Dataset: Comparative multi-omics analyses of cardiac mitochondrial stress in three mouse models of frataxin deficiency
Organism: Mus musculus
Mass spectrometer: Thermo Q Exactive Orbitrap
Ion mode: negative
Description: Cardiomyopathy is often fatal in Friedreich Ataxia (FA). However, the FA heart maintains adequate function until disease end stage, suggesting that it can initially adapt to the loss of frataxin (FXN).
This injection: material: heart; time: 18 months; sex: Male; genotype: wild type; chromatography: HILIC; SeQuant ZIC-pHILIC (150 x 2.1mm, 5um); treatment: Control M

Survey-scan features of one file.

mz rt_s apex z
124.044 637 5.3e5 -
214.048 637 1.8e5 -
88.040 638 9.5e5 -
129.038 638 6.8e5 -
116.035 639 5.4e5 -
130.087 639 4.4e5 -
128.035 640 1.2e7 1
89.024 640 1.1e7 -
155.001 642 2.6e5 -
74.025 644 2.6e6 -
141.017 644 9.7e5 -
75.009 644 8.1e5 1
103.040 644 5.2e5 -
468.138 644 4.8e5 1
119.976 644 4.7e5 -
130.087 644 4.4e5 -
343.124 644 2.0e5 -
135.895 644 1.6e5 -
181.966 645 1.5e5 -
787.115 646 6.0e5 1
181.038 646 2.5e5 -
308.098 646 1.8e5 -
173.009 648 8.9e5 1
226.996 648 5.8e5 1
242.034 648 2.8e5 -
294.083 648 1.8e5 -
133.014 648 1.7e5 -
662.101 649 3.1e6 1
379.101 649 1.6e6 1
179.056 649 1.1e6 1
135.030 649 1.1e6 1
111.020 649 3.0e5 -
166.029 649 2.9e5 -
209.030 649 2.5e5 -
311.037 649 2.0e5 -
131.046 650 1.1e7 1
74.025 650 4.5e6 1
540.053 650 1.5e6 1
114.019 650 6.4e5 1
300.039 650 1.7e5 -
195.051 651 5.2e6 1
698.077 651 2.0e6 1
113.036 651 9.6e5 1
576.030 651 7.2e5 1
211.001 651 2.6e5 -
167.023 651 2.4e5 -
202.978 651 2.1e5 -
993.653 651 1.8e5 2
331.072 651 1.6e5 -
264.109 651 1.6e5 -
662.602 651 1.6e5 -
191.020 653 1.7e6 1
87.009 653 6.0e5 -
208.934 653 4.8e5 -
125.001 653 4.4e5 -
136.891 653 4.0e5 -
74.025 654 4.6e6 1
165.040 654 4.2e6 1
116.035 654 5.9e5 -
110.025 654 3.2e5 -
318.076 654 2.9e5 1
307.114 654 2.6e5 1
275.054 654 1.9e5 -
152.996 654 1.8e5 -
104.035 655 3.9e6 -
96.970 655 2.3e6 -
377.085 655 1.7e6 1
98.967 655 7.7e5 -
130.957 655 2.6e5 -
146.046 655 2.3e5 -
210.931 655 2.1e5 -
720.060 655 1.7e5 1
214.048 656 2.7e6 1
154.062 656 4.0e5 -
321.130 656 2.5e5 -
225.099 656 1.6e5 -
109.004 657 1.7e6 -
134.894 657 1.3e6 -
78.919 657 4.6e5 -
80.917 657 4.4e5 -
421.035 657 2.1e5 1
305.045 657 2.0e5 -
161.009 657 1.9e5 -
152.872 657 1.8e5 -
112.999 659 4.2e5 -
99.009 659 2.7e5 -
105.038 659 2.5e5 -
174.088 660 3.7e6 1
131.082 660 1.1e6 1
210.065 660 6.2e5 1
256.012 660 3.0e5 -
254.014 660 2.7e5 -
424.033 660 2.4e5 1
471.070 661 4.1e5 -
360.087 661 3.6e5 1
281.027 661 2.9e5 -
561.111 661 1.9e5 -
145.014 662 4.4e5 -
404.014 662 2.1e5 1
92.975 662 1.8e5 -
299.037 663 4.9e5 -
521.151 663 2.3e5 -
664.117 665 5.4e6 1
693.118 665 1.9e6 1
73.794 665 2.3e5 -
346.055 666 2.1e7 1
89.024 666 9.5e6 -
88.004 666 1.1e6 -
218.035 668 3.0e5 -
134.047 671 1.1e6 -
286.060 671 1.1e6 1
529.121 671 2.3e5 1
242.080 672 2.8e6 1
168.043 672 1.5e6 1
377.113 672 2.3e5 1
228.064 672 1.9e5 -
653.139 673 8.6e5 1
306.076 678 1.9e7 1
613.159 679 4.1e5 1
155.002 679 2.8e5 -
149.994 680 4.0e6 1
141.017 680 1.2e6 -
101.024 680 4.8e5 -
109.004 682 2.5e6 -
151.015 682 1.0e6 1
89.024 683 8.5e6 -
122.025 683 3.0e5 -
431.090 683 2.2e5 1
195.051 684 2.0e6 1
324.093 684 1.8e6 1
328.058 684 3.2e5 -
175.025 684 2.8e5 -
146.093 687 2.2e5 -
101.024 688 5.3e5 -
304.078 689 2.4e5 1
146.055 689 1.5e5 -
196.028 690 6.0e5 -
147.043 690 4.3e5 -
146.046 691 1.1e8 1
102.056 691 2.8e6 1
315.081 691 1.2e6 1
337.062 691 2.3e5 1
331.046 691 2.0e5 1
245.971 691 1.7e5 -
128.035 693 1.3e7 1
286.060 693 2.9e6 1
88.004 693 1.0e6 -
74.025 693 3.9e5 -
308.098 693 2.6e5 1
168.027 693 2.2e5 -
166.018 695 2.1e5 -
302.055 695 2.1e5 -
416.141 695 1.8e5 1
382.550 696 1.0e6 2
229.083 696 3.5e5 1
272.054 696 2.2e5 1
766.106 696 2.1e5 1
634.152 696 1.5e5 -
252.054 697 7.3e5 1
301.065 699 3.3e5 1
135.971 699 3.2e5 -
132.024 699 2.0e5 -
218.067 699 1.8e5 -
165.019 700 1.3e6 1
101.024 700 5.5e5 -
547.120 700 3.6e5 1
88.040 701 9.7e5 1
89.024 702 7.6e6 -
132.025 702 3.8e5 -
267.072 704 2.5e5 1
620.136 704 2.0e5 1
253.050 704 1.9e5 -
132.030 705 4.6e7 1
133.033 705 2.1e6 1
115.004 705 6.0e5 -
287.049 706 9.2e5 -
110.985 706 1.9e5 -
141.017 707 1.2e6 -
132.026 707 2.9e5 -
274.104 707 2.4e5 1
231.062 707 1.8e5 -
88.004 709 1.2e6 -
151.015 709 1.0e6 -
116.035 709 6.1e5 -
110.025 710 3.5e5 1
105.960 710 1.7e5 -
188.056 711 1.7e5 -
141.017 714 1.2e6 -
161.045 714 2.6e5 1
215.033 714 2.1e5 -
304.044 715 6.5e5 1
200.056 715 2.5e5 -
204.051 715 2.2e5 -
225.061 715 1.8e5 -
78.959 716 2.3e5 -
239.077 718 2.3e6 1
179.056 718 1.5e6 1
402.986 718 2.5e5 1
270.931 719 7.2e5 -
365.001 719 2.7e5 -
